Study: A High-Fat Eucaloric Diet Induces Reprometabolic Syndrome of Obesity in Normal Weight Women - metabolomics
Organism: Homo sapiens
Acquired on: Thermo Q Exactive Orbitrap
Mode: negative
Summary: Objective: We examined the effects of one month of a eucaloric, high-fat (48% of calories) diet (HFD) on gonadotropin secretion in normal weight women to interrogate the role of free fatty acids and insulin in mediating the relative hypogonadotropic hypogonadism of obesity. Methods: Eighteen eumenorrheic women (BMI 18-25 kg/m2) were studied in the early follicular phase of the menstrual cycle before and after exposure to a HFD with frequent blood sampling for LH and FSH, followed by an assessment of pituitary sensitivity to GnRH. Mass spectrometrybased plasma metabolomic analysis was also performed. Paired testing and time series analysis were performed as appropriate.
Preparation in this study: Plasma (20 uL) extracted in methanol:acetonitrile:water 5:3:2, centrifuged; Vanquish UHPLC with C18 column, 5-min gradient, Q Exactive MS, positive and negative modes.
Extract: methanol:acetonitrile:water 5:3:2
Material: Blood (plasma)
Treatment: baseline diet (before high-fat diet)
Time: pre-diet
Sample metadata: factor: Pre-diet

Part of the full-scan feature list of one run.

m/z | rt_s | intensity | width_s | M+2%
136.014 | 153 | 8.2e4 | 4 | -
108.046 | 153 | 7.4e4 | 4 | -
724.530 | 153 | 7.1e4 | 2 | -
831.676 | 153 | 6.5e4 | 2 | -
85.173 | 153 | 6.4e4 | 3 | -
326.188 | 154 | 9.3e4 | 7 | -
535.403 | 154 | 6.2e4 | 1 | -
536.381 | 154 | 9.6e4 | 3 | -
171.138 | 154 | 9.6e4 | 3 | -
481.302 | 154 | 9.0e4 | 14 | -
201.906 | 154 | 8.9e4 | 14 | -
612.386 | 154 | 7.5e4 | 5 | -
144.922 | 155 | 1.5e5 | 12 | -
192.088 | 155 | 1.3e5 | 25 | -
106.069 | 155 | 1.2e5 | 13 | -
220.084 | 155 | 1.0e5 | 8 | -
209.083 | 155 | 9.7e4 | 7 | -
273.111 | 155 | 8.9e4 | 6 | -
211.081 | 155 | 8.7e4 | 2 | -
87.044 | 155 | 8.4e4 | 2 | -
116.933 | 155 | 8.2e4 | 1 | -
294.111 | 155 | 8.0e4 | 3 | -
285.111 | 155 | 7.8e4 | 5 | -
108.032 | 155 | 7.4e4 | 6 | -
100.003 | 155 | 8.4e4 | 15 | -
213.097 | 155 | 1.1e5 | 13 | -
190.062 | 156 | 1.3e5 | 5 | -
72.992 | 156 | 1.1e5 | 5 | -
116.034 | 156 | 8.9e4 | 6 | -
141.066 | 156 | 8.7e4 | 8 | -
271.132 | 156 | 8.6e4 | 2 | -
189.041 | 156 | 7.9e4 | 7 | -
149.071 | 156 | 7.4e4 | 3 | -
255.136 | 156 | 6.9e4 | 2 | -
126.066 | 156 | 8.9e4 | 15 | -
212.069 | 156 | 8.8e4 | 6 | -
111.038 | 156 | 8.5e4 | 3 | -
206.068 | 156 | 8.4e4 | 8 | -
141.019 | 156 | 8.0e4 | 2 | -
347.263 | 156 | 7.9e4 | 4 | -
186.086 | 156 | 7.7e4 | 4 | -
228.108 | 156 | 6.0e4 | 2 | -
221.104 | 156 | 9.6e4 | 13 | -
793.553 | 156 | 8.0e4 | 6 | -
112.039 | 156 | 7.6e4 | 6 | -
866.465 | 156 | 6.5e4 | 3 | -
375.319 | 157 | 1.4e5 | 4 | -
215.009 | 157 | 1.1e5 | 23 | -
143.070 | 157 | 9.6e4 | 13 | -
803.564 | 157 | 8.4e4 | 5 | -
132.899 | 158 | 1.4e5 | 14 | -
521.390 | 158 | 1.2e5 | 18 | -
507.191 | 158 | 7.7e4 | 3 | -
669.299 | 158 | 7.5e4 | 2 | -
273.207 | 158 | 3.4e5 | 2 | -
295.189 | 158 | 2.8e5 | 2 | -
635.475 | 158 | 1.8e5 | 2 | -
232.120 | 158 | 1.1e5 | 4 | -
211.098 | 158 | 1.0e5 | 4 | -
319.143 | 158 | 9.4e4 | 10 | -
449.295 | 158 | 8.5e4 | 2 | -
256.132 | 158 | 8.3e4 | 4 | -
536.381 | 158 | 8.1e4 | 2 | -
323.190 | 158 | 8.9e4 | 1 | -
527.201 | 158 | 6.8e4 | 4 | -
311.296 | 159 | 2.0e5 | 5 | -
211.081 | 159 | 8.4e4 | 4 | -
256.095 | 159 | 1.1e5 | 7 | -
465.359 | 159 | 7.1e4 | 3 | -
135.894 | 160 | 2.8e5 | 15 | -
661.491 | 160 | 1.2e5 | 2 | -
277.096 | 160 | 1.0e5 | 2 | -
217.120 | 160 | 9.8e4 | 8 | -
106.069 | 160 | 9.3e4 | 4 | -
149.035 | 160 | 8.8e4 | 3 | -
106.046 | 160 | 7.7e4 | 3 | -
295.143 | 160 | 7.6e4 | 2 | -
255.136 | 160 | 7.3e4 | 2 | -
116.034 | 160 | 7.3e4 | 6 | -
321.205 | 160 | 1.8e5 | 2 | -
244.084 | 160 | 1.7e5 | 2 | -
181.051 | 160 | 1.6e5 | 8 | -
267.100 | 160 | 1.1e5 | 7 | -
118.003 | 160 | 8.3e4 | 1 | -
178.081 | 160 | 8.2e4 | 8 | -
294.111 | 160 | 6.9e4 | 3 | -
256.846 | 160 | 1.5e5 | 16 | -
102.008 | 160 | 7.8e4 | 1 | -
108.046 | 160 | 6.8e4 | 3 | -
239.060 | 160 | 2.1e5 | 3 | -
313.079 | 160 | 1.1e5 | 1 | -
217.854 | 161 | 1.6e5 | 17 | -
161.913 | 161 | 1.4e5 | 21 | -
115.014 | 162 | 3.2e5 | 5 | -
614.359 | 162 | 1.3e5 | 12 | -
375.319 | 162 | 1.2e5 | 4 | -
113.071 | 162 | 1.1e5 | 2 | -
137.891 | 162 | 9.7e4 | 13 | -
143.107 | 162 | 6.5e4 | 6 | -
124.058 | 162 | 9.9e4 | 6 | -
205.109 | 162 | 9.7e4 | 8 | -
118.003 | 162 | 9.4e4 | 2 | -
211.082 | 162 | 7.8e4 | 2 | -
392.283 | 162 | 1.4e5 | 23 | -
214.859 | 162 | 9.2e4 | 8 | -
509.362 | 162 | 7.8e4 | 5 | -
361.236 | 163 | 2.7e5 | 2 | -
379.158 | 163 | 2.4e5 | 1 | -
69.808 | 163 | 2.3e5 | 2 | -
419.151 | 163 | 2.3e5 | 2 | -
160.934 | 163 | 2.2e5 | 20 | -
429.213 | 163 | 1.5e5 | 6 | -
536.381 | 163 | 1.4e5 | 5 | -
205.966 | 163 | 1.3e5 | 13 | -
753.626 | 163 | 1.3e5 | 2 | -
67.726 | 163 | 1.3e5 | 1 | -
317.127 | 163 | 1.0e5 | 3 | -
135.074 | 163 | 1.0e5 | 10 | -
228.108 | 163 | 9.4e4 | 5 | -
139.061 | 163 | 9.4e4 | 11 | -
117.931 | 163 | 8.9e4 | 5 | -
109.003 | 163 | 8.7e4 | 5 | -
587.340 | 163 | 8.4e4 | 3 | -
446.336 | 164 | 2.0e5 | 4 | -
688.582 | 164 | 9.7e4 | 18 | -
571.513 | 164 | 9.6e4 | 2 | -
220.084 | 164 | 8.9e4 | 4 | -
594.376 | 164 | 7.7e4 | 5 | -
378.293 | 165 | 1.7e5 | 36 | -
299.259 | 165 | 1.4e5 | 10 | -
778.565 | 165 | 7.7e4 | 13 | -
171.138 | 165 | 5.8e4 | 2 | -
375.269 | 165 | 1.4e5 | 13 | -
447.349 | 165 | 1.1e5 | 6 | -
126.066 | 165 | 7.7e4 | 3 | -
141.066 | 165 | 7.3e4 | 3 | -
375.262 | 165 | 6.3e4 | 5 | -
109.003 | 166 | 7.3e4 | 2 | -
112.039 | 166 | 7.2e4 | 2 | -
171.030 | 166 | 6.6e4 | 3 | -
340.203 | 167 | 7.7e4 | 3 | -
598.371 | 167 | 1.4e5 | 12 | -
185.070 | 167 | 9.0e4 | 3 | -
389.331 | 167 | 8.6e4 | 6 | -
451.292 | 167 | 7.5e4 | 5 | -
571.513 | 167 | 2.3e5 | 2 | -
366.268 | 167 | 1.1e5 | 31 | -
287.223 | 167 | 9.7e4 | 1 | -
215.009 | 167 | 8.7e4 | 3 | -
96.044 | 167 | 6.0e4 | 3 | -
389.289 | 168 | 1.3e5 | 8 | -
185.065 | 168 | 1.1e5 | 6 | -
205.109 | 168 | 8.9e4 | 6 | -
111.055 | 169 | 2.4e5 | 6 | -
213.078 | 169 | 1.8e5 | 22 | -
657.336 | 169 | 1.4e5 | 15 | -
168.077 | 169 | 1.2e5 | 12 | -
186.066 | 169 | 1.1e5 | 4 | -
154.040 | 169 | 1.1e5 | 8 | -
320.138 | 169 | 1.1e5 | 4 | -
231.088 | 169 | 1.1e5 | 7 | -
217.120 | 169 | 1.0e5 | 4 | -
209.083 | 169 | 1.0e5 | 5 | -
295.143 | 169 | 8.4e4 | 4 | -
765.527 | 169 | 3.3e5 | 28 | -
155.001 | 169 | 2.7e5 | 16 | -
473.385 | 169 | 1.5e5 | 18 | -
890.464 | 169 | 1.4e5 | 13 | -
803.564 | 169 | 1.2e5 | 9 | -
612.386 | 169 | 1.0e5 | 21 | -
408.268 | 169 | 9.6e4 | 4 | -
184.915 | 169 | 8.1e4 | 7 | -
141.066 | 169 | 9.6e4 | 8 | -
115.075 | 170 | 8.3e4 | 4 | -
116.914 | 170 | 9.7e4 | 1 | -
415.307 | 170 | 8.8e4 | 2 | -
785.670 | 170 | 8.3e4 | 3 | -
885.550 | 170 | 3.4e5 | 16 | -
742.540 | 170 | 2.9e5 | 20 | -
329.288 | 170 | 2.3e5 | 8 | -
611.384 | 170 | 2.3e5 | 18 | -
341.270 | 170 | 2.2e5 | 5 | -
611.330 | 170 | 2.2e5 | 19 | -
367.262 | 170 | 2.1e5 | 21 | -
748.523 | 170 | 2.0e5 | 19 | -
687.579 | 170 | 1.9e5 | 31 | -
816.577 | 170 | 1.8e5 | 14 | -
534.354 | 170 | 1.5e5 | 34 | -
866.465 | 170 | 1.4e5 | 9 | -
194.905 | 170 | 1.4e5 | 21 | -
701.594 | 170 | 1.4e5 | 15 | -
87.839 | 170 | 1.2e5 | 10 | -
116.936 | 170 | 1.1e5 | 5 | -
85.173 | 170 | 1.1e5 | 21 | -
189.041 | 170 | 1.0e5 | 5 | -
135.894 | 170 | 8.6e4 | 2 | -
838.539 | 170 | 8.1e4 | 4 | -
84.725 | 170 | 7.6e4 | 10 | -
260.115 | 170 | 7.5e4 | 3 | -
861.550 | 171 | 9.7e4 | 5 | -
97.328 | 171 | 7.3e4 | 5 | -
669.299 | 171 | 9.8e4 | 9 | -
152.045 | 172 | 2.6e5 | 92 | -
229.120 | 172 | 2.1e5 | 7 | -
137.054 | 172 | 1.6e5 | 29 | -
273.111 | 172 | 1.2e5 | 8 | -
162.041 | 172 | 1.0e5 | 3 | -
137.034 | 172 | 2.7e5 | 104 | -
699.497 | 172 | 1.9e5 | 17 | -
375.269 | 172 | 1.8e5 | 8 | -
140.939 | 172 | 1.6e5 | 26 | -
176.046 | 172 | 1.4e5 | 18 | -
186.066 | 172 | 8.9e4 | 2 | -
521.390 | 172 | 8.5e4 | 3 | -
271.132 | 172 | 7.6e4 | 2 | -
449.295 | 172 | 7.4e4 | 4 | -
265.148 | 173 | 3.4e5 | 21 | -
534.409 | 173 | 3.1e5 | 23 | -
230.104 | 173 | 3.1e5 | 23 | -
403.325 | 173 | 2.1e5 | 30 | -
127.050 | 173 | 2.1e5 | 53 | -
326.188 | 173 | 1.9e5 | 20 | -
886.554 | 173 | 1.8e5 | 17 | -
232.084 | 173 | 1.7e5 | 4 | -
94.028 | 173 | 1.3e5 | 18 | -
148.087 | 173 | 1.2e5 | 6 | -
106.003 | 173 | 1.0e5 | 10 | -
206.076 | 173 | 9.8e4 | 7 | -
75.007 | 173 | 9.3e4 | 8 | -
262.085 | 173 | 8.6e4 | 4 | -
185.027 | 173 | 8.4e4 | 5 | -
447.348 | 173 | 1.9e5 | 5 | -
258.100 | 173 | 1.2e5 | 10 | -
321.122 | 173 | 1.1e5 | 3 | -
671.351 | 173 | 1.1e5 | 14 | -
186.086 | 173 | 1.0e5 | 4 | -
136.070 | 173 | 9.4e4 | 5 | -
149.035 | 173 | 9.4e4 | 3 | -
211.098 | 173 | 8.2e4 | 6 | -
84.019 | 173 | 1.7e5 | 15 | -
144.019 | 173 | 9.3e4 | 4 | -
817.580 | 174 | 7.0e4 | 3 | -
539.432 | 174 | 2.7e5 | 1 | -
521.393 | 174 | 7.7e4 | 2 | -
106.046 | 175 | 1.2e5 | 3 | -
141.029 | 175 | 8.1e4 | 2 | -
106.069 | 175 | 1.3e5 | 13 | -
724.529 | 176 | 1.3e5 | 18 | -
84.021 | 176 | 1.0e5 | 7 | -
101.034 | 176 | 9.3e4 | 5 | -
228.108 | 176 | 7.8e4 | 2 | -
258.111 | 176 | 6.6e4 | 2 | -
136.087 | 176 | 6.6e4 | 3 | -
612.332 | 176 | 1.3e5 | 28 | -
268.096 | 176 | 1.6e5 | 52 | -
743.543 | 176 | 1.4e5 | 13 | -
273.111 | 177 | 8.9e4 | 4 | -
185.027 | 177 | 9.5e4 | 2 | -
524.279 | 177 | 9.3e4 | 2 | -
593.373 | 177 | 1.8e5 | 17 | -
201.097 | 177 | 1.8e5 | 10 | -
242.176 | 177 | 1.8e5 | 2 | -
256.095 | 177 | 1.7e5 | 28 | -
147.055 | 177 | 1.6e5 | 25 | -
259.095 | 177 | 1.2e5 | 19 | -
205.966 | 177 | 1.1e5 | 3 | -
178.081 | 177 | 8.5e4 | 8 | -
87.839 | 178 | 1.2e5 | 10 | -
673.482 | 178 | 2.9e5 | 22 | -
337.236 | 178 | 2.7e5 | 3 | -
116.934 | 178 | 1.6e5 | 14 | -
269.249 | 178 | 1.1e5 | 2 | -
121.003 | 178 | 8.5e4 | 2 | -
65.060 | 178 | 1.7e5 | 2 | -
162.086 | 178 | 1.7e5 | 7 | -
729.626 | 178 | 1.6e5 | 3 | -
167.020 | 178 | 1.3e5 | 4 | -
242.116 | 179 | 3.4e5 | 9 | -
172.070 | 179 | 3.2e5 | 26 | -
218.104 | 179 | 3.0e5 | 15 | -
253.121 | 179 | 2.9e5 | 3 | -
276.100 | 179 | 2.5e5 | 3 | -
249.089 | 179 | 2.5e5 | 3 | -
226.073 | 179 | 2.2e5 | 10 | -
315.254 | 179 | 2.1e5 | 2 | -
290.116 | 179 | 2.0e5 | 11 | -
154.061 | 179 | 2.0e5 | 17 | -
217.084 | 179 | 2.0e5 | 15 | -
319.143 | 179 | 2.0e5 | 5 | -
253.084 | 179 | 1.9e5 | 10 | -
270.111 | 179 | 1.9e5 | 39 | -
533.455 | 179 | 1.8e5 | 2 | -
253.104 | 179 | 1.7e5 | 10 | -
218.068 | 179 | 1.6e5 | 11 | -
374.282 | 179 | 1.6e5 | 2 | -
295.143 | 179 | 1.6e5 | 8 | -
355.159 | 179 | 1.6e5 | 2 | -
203.068 | 179 | 1.5e5 | 12 | -
230.068 | 179 | 1.4e5 | 14 | -
353.281 | 179 | 1.4e5 | 2 | -
226.109 | 179 | 3.2e5 | 3 | -
332.138 | 179 | 2.4e5 | 6 | -
307.143 | 179 | 2.2e5 | 13 | -
137.082 | 179 | 2.0e5 | 5 | -
292.132 | 179 | 2.0e5 | 5 | -
195.067 | 179 | 2.0e5 | 8 | -
203.104 | 179 | 2.0e5 | 13 | -
281.127 | 179 | 2.0e5 | 5 | -
131.060 | 179 | 2.0e5 | 12 | -
145.059 | 179 | 1.7e5 | 17 | -
320.138 | 179 | 1.6e5 | 9 | -
238.110 | 179 | 1.6e5 | 10 | -
246.100 | 179 | 1.6e5 | 11 | -
284.127 | 179 | 1.4e5 | 22 | -
145.038 | 179 | 1.4e5 | 6 | -
240.108 | 179 | 1.3e5 | 5 | -
294.111 | 179 | 1.2e5 | 14 | -
320.271 | 179 | 1.0e5 | 2 | -
417.341 | 179 | 2.3e5 | 19 | -
162.041 | 179 | 1.1e5 | 2 | -
573.453 | 179 | 1.0e5 | 3 | -
242.105 | 180 | 2.5e5 | 10 | -
269.116 | 180 | 2.1e5 | 3 | -
129.044 | 180 | 2.1e5 | 19 | -
240.089 | 180 | 1.5e5 | 12 | -
509.362 | 180 | 8.9e4 | 4 | -
117.044 | 180 | 3.4e5 | 25 | -
278.116 | 180 | 3.4e5 | 15 | -
189.089 | 180 | 3.2e5 | 10 | -
305.127 | 180 | 3.1e5 | 10 | -
241.084 | 180 | 3.1e5 | 10 | -
280.132 | 180 | 3.0e5 | 9 | -
293.127 | 180 | 3.0e5 | 9 | -
151.061 | 180 | 3.0e5 | 10 | -
202.109 | 180 | 3.0e5 | 3 | -
179.057 | 180 | 2.9e5 | 14 | -
140.045 | 180 | 2.9e5 | 44 | -
291.111 | 180 | 2.7e5 | 5 | -
222.078 | 180 | 2.7e5 | 10 | -
166.061 | 180 | 2.5e5 | 52 | -
164.057 | 180 | 2.3e5 | 6 | -
176.082 | 180 | 2.1e5 | 14 | -
282.111 | 180 | 2.1e5 | 10 | -
236.094 | 180 | 2.1e5 | 7 | -
180.077 | 180 | 2.1e5 | 10 | -
267.111 | 180 | 2.1e5 | 18 | -
179.093 | 180 | 2.0e5 | 10 | -
306.122 | 180 | 1.8e5 | 10 | -
265.121 | 180 | 1.8e5 | 13 | -
203.057 | 180 | 1.6e5 | 52 | -
108.046 | 180 | 1.6e5 | 5 | -
134.046 | 180 | 1.5e5 | 42 | -
67.950 | 180 | 1.5e5 | 1 | -
263.105 | 180 | 1.4e5 | 10 | -
309.122 | 180 | 1.4e5 | 7 | -
77.013 | 180 | 1.4e5 | 6 | -
190.109 | 180 | 1.4e5 | 21 | -
137.071 | 180 | 1.4e5 | 15 | -
211.099 | 180 | 1.4e5 | 2 | -
206.068 | 180 | 1.4e5 | 35 | -
239.068 | 180 | 1.2e5 | 4 | -
139.061 | 180 | 1.2e5 | 12 | -
415.308 | 180 | 1.1e5 | 2 | -
232.120 | 180 | 1.1e5 | 8 | -
115.039 | 180 | 1.0e5 | 2 | -
178.061 | 180 | 3.5e5 | 28 | -
268.132 | 180 | 2.6e5 | 3 | -
257.116 | 180 | 2.3e5 | 10 | -
100.039 | 180 | 2.1e5 | 10 | -
267.100 | 180 | 1.9e5 | 19 | -
217.073 | 180 | 1.7e5 | 22 | -
178.072 | 180 | 1.7e5 | 16 | -
245.116 | 180 | 1.6e5 | 10 | -
280.095 | 180 | 1.5e5 | 8 | -
192.088 | 180 | 1.5e5 | 21 | -
84.021 | 180 | 1.4e5 | 5 | -
217.120 | 180 | 1.4e5 | 27 | -
256.132 | 180 | 1.3e5 | 17 | -
323.138 | 180 | 1.3e5 | 2 | -
379.297 | 180 | 1.2e5 | 2 | -
185.070 | 180 | 1.1e5 | 51 | -
128.024 | 180 | 1.1e5 | 5 | -
70.312 | 181 | 3.1e5 | 2 | -
585.487 | 181 | 1.9e5 | 1 | -
755.642 | 181 | 1.7e5 | 3 | -
341.270 | 181 | 1.7e5 | 4 | -
365.281 | 181 | 9.8e4 | 2 | -
349.236 | 181 | 3.4e5 | 3 | -
312.172 | 181 | 1.9e5 | 19 | -
242.176 | 181 | 1.2e5 | 2 | -
751.548 | 181 | 2.3e5 | 23 | -
363.252 | 181 | 1.7e5 | 3 | -
180.033 | 182 | 2.4e5 | 24 | -
591.464 | 182 | 1.8e5 | 4 | -
116.893 | 182 | 1.6e5 | 13 | -
296.127 | 182 | 1.3e5 | 55 | -
340.204 | 182 | 1.2e5 | 10 | -
116.962 | 182 | 1.2e5 | 4 | -
299.099 | 182 | 1.1e5 | 9 | -
724.529 | 182 | 1.0e5 | 3 | -
